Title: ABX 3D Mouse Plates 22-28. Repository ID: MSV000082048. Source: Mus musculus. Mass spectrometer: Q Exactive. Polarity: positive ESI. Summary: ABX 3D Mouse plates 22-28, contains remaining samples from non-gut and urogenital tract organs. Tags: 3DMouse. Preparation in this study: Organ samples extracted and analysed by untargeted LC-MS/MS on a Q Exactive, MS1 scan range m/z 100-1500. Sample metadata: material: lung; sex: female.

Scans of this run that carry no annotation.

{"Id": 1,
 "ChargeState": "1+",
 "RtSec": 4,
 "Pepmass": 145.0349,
 "mz_values": [122.0191, 121.9660, 84.9597, 97.0073, 104.0084, 62.9293, 118.9673],
 "intensity_values": [100, 18, 11, 6, 4, 4, 2]}

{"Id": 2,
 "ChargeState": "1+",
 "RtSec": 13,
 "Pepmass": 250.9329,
 "mz_values": [209.0087, 114.8930, 190.9970, 118.9405, 161.9172, 114.8998, 85.0765, 215.2168],
 "intensity_values": [100, 96, 84, 20, 12, 12, 12, 12]}

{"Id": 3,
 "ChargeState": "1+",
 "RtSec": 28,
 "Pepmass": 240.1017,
 "mz_values": [240.1018, 181.0470, 70.0655, 151.8313, 205.9191, 51.0472, 63.0673],
 "intensity_values": [100, 1, 1, 1, 1, 1, 1]}

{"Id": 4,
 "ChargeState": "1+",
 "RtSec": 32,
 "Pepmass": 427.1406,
 "mz_values": [340.0725, 324.0773, 199.0603, 427.1392, 341.0745, 164.0015, 136.0618, 149.0143, 177.0336, 207.0801, 148.0063, 325.0797],
 "intensity_values": [100, 51, 17, 15, 12, 10, 9, 7, 3, 3, 2, 2]}

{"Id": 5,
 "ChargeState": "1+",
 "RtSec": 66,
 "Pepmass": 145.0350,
 "mz_values": [122.0190, 84.9597, 121.9660, 97.0076, 118.0651, 104.0085, 145.0359],
 "intensity_values": [100, 14, 9, 4, 4, 4, 3]}

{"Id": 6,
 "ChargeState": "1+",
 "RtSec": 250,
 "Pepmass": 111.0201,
 "mz_values": [88.0042, 70.9420, 97.0092, 87.0039, 88.9522, 89.0018, 69.9342, 70.9578, 98.0070, 55.0548, 79.8709, 69.0448],
 "intensity_values": [100, 91, 51, 40, 35, 18, 14, 12, 7, 4, 4, 4]}

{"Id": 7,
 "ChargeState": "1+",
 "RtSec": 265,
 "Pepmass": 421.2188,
 "mz_values": [421.2129, 400.1340, 351.1281, 270.9605, 84.0938],
 "intensity_values": [100, 24, 5, 5, 4]}

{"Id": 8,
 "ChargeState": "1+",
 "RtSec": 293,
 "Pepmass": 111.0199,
 "mz_values": [88.0041, 97.0094, 70.9420, 89.0018, 87.0040, 88.9522, 98.0070, 70.9581, 88.9681, 69.9340, 55.0547, 77.9989],
 "intensity_values": [100, 46, 34, 27, 24, 12, 9, 8, 4, 2, 2, 2]}

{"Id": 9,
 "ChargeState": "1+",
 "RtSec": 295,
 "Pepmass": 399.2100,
 "mz_values": [399.2123, 381.2038, 203.8642, 193.8636, 258.2970],
 "intensity_values": [100, 32, 8, 8, 7]}

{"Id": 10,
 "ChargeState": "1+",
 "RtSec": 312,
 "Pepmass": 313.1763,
 "mz_values": [313.1772, 248.8999, 174.8997, 218.8692, 266.9099, 65.9376, 113.9810, 237.0855, 59.9371],
 "intensity_values": [100, 17, 6, 5, 5, 4, 3, 3, 3]}

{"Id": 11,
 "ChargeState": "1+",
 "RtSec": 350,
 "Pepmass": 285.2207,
 "mz_values": [285.2168, 129.0695, 201.1268, 145.1012, 183.1174, 157.1017, 131.0857, 267.2103, 171.1167, 57.0703, 241.1944, 197.1316, 95.0855, 69.0704, 81.0702, 169.1014, 71.0860, 85.1013, 143.0855, 220.9050, 215.1431, 256.0027, 57.0340, 155.0853, 141.0697, 238.8782, 163.9669],
 "intensity_values": [100, 49, 28, 24, 22, 21, 19, 14, 14, 11, 8, 8, 7, 7, 7, 6, 6, 6, 6, 6, 6, 5, 5, 5, 5, 4, 4]}

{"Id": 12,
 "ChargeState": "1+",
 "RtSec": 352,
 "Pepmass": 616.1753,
 "mz_values": [616.1761, 557.1616, 498.1472, 476.3459, 517.3179, 119.0968, 98.0950, 189.7836, 286.1222, 89.9671, 60.0103],
 "intensity_values": [100, 61, 9, 5, 5, 5, 5, 4, 4, 4, 4]}

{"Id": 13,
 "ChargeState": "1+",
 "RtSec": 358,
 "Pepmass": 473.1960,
 "mz_values": [473.1973, 319.1938, 455.1871, 154.9414, 172.9522, 228.9788, 337.2047, 210.9679, 136.9308, 467.7433, 246.9896, 199.9925],
 "intensity_values": [100, 42, 37, 31, 28, 23, 21, 12, 8, 5, 5, 5]}

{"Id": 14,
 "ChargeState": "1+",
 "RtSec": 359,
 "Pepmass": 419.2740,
 "mz_values": [419.2739, 85.0284, 394.6988, 387.1539],
 "intensity_values": [100, 23, 6, 6]}

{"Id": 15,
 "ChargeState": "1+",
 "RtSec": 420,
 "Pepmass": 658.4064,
 "mz_values": [184.0730, 86.0963, 475.3390, 146.9815, 480.7423, 275.0153],
 "intensity_values": [100, 27, 17, 7, 5, 5]}

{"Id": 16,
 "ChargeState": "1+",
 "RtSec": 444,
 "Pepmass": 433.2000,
 "mz_values": [169.0258, 359.1663, 112.9996, 72.9374, 415.1896, 357.1542, 178.9784, 90.9474, 90.9766],
 "intensity_values": [100, 63, 51, 8, 7, 6, 5, 5, 4]}

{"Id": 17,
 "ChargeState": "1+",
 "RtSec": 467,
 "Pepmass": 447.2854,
 "mz_values": [183.0412, 155.0102, 98.9842, 186.9669, 296.0515, 89.0745, 83.8923],
 "intensity_values": [100, 83, 28, 9, 7, 6, 5]}

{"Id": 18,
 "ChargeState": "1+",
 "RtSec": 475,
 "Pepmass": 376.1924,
 "mz_values": [335.1663, 333.1499, 336.1711, 331.1348, 334.1662, 342.9386, 325.7727, 368.4325, 245.2366],
 "intensity_values": [100, 19, 8, 5, 3, 3, 2, 2, 2]}

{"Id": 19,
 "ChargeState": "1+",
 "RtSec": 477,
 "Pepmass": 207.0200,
 "mz_values": [115.9639, 133.9743, 184.0009, 165.9905, 156.9901, 84.9596, 116.9720, 148.0859, 165.1128],
 "intensity_values": [100, 26, 14, 6, 5, 4, 4, 3, 2]}

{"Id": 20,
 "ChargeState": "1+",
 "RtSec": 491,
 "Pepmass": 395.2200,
 "mz_values": [331.1775, 189.0052, 174.9900, 173.0103, 158.9944, 349.1878, 177.0054, 313.1661, 116.9719, 203.0206, 130.9996, 209.0834, 181.0519, 145.0156, 199.0259, 195.0665, 142.9994, 185.0108, 354.1939, 116.9839, 140.0006, 170.9947, 367.1988, 187.0261, 215.0556, 149.8643, 321.3618, 100.0043, 177.0196, 102.8684, 101.0351, 119.9506],
 "intensity_values": [100, 76, 64, 63, 39, 39, 34, 33, 28, 20, 12, 12, 11, 10, 10, 10, 9, 9, 9, 9, 8, 8, 7, 6, 6, 6, 6, 6, 6, 5, 5, 5]}

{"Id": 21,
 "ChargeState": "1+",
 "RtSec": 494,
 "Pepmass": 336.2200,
 "mz_values": [313.2042, 331.2151, 295.1956, 314.2064, 336.2200, 313.2392, 56.9653, 109.1018, 136.8791, 77.9593],
 "intensity_values": [100, 44, 21, 11, 4, 4, 4, 3, 3, 3]}

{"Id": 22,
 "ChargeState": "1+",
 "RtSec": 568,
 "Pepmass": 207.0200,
 "mz_values": [115.9640, 133.9743, 165.1138, 184.0014, 165.9909, 116.9717, 148.0869, 116.0527, 156.9912, 166.0978, 77.0857, 94.9977],
 "intensity_values": [100, 27, 17, 11, 9, 5, 5, 3, 3, 3, 2, 2]}

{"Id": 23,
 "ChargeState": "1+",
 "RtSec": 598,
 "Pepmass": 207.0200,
 "mz_values": [115.9639, 133.9745, 184.0018, 165.9909, 156.9907],
 "intensity_values": [100, 21, 13, 8, 2]}

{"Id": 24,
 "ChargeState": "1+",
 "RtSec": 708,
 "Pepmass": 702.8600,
 "mz_values": [226.9512, 158.9638, 90.9766, 362.9268, 294.9391, 184.0734, 362.9730, 151.1832],
 "intensity_values": [100, 64, 58, 11, 4, 2, 2, 2]}
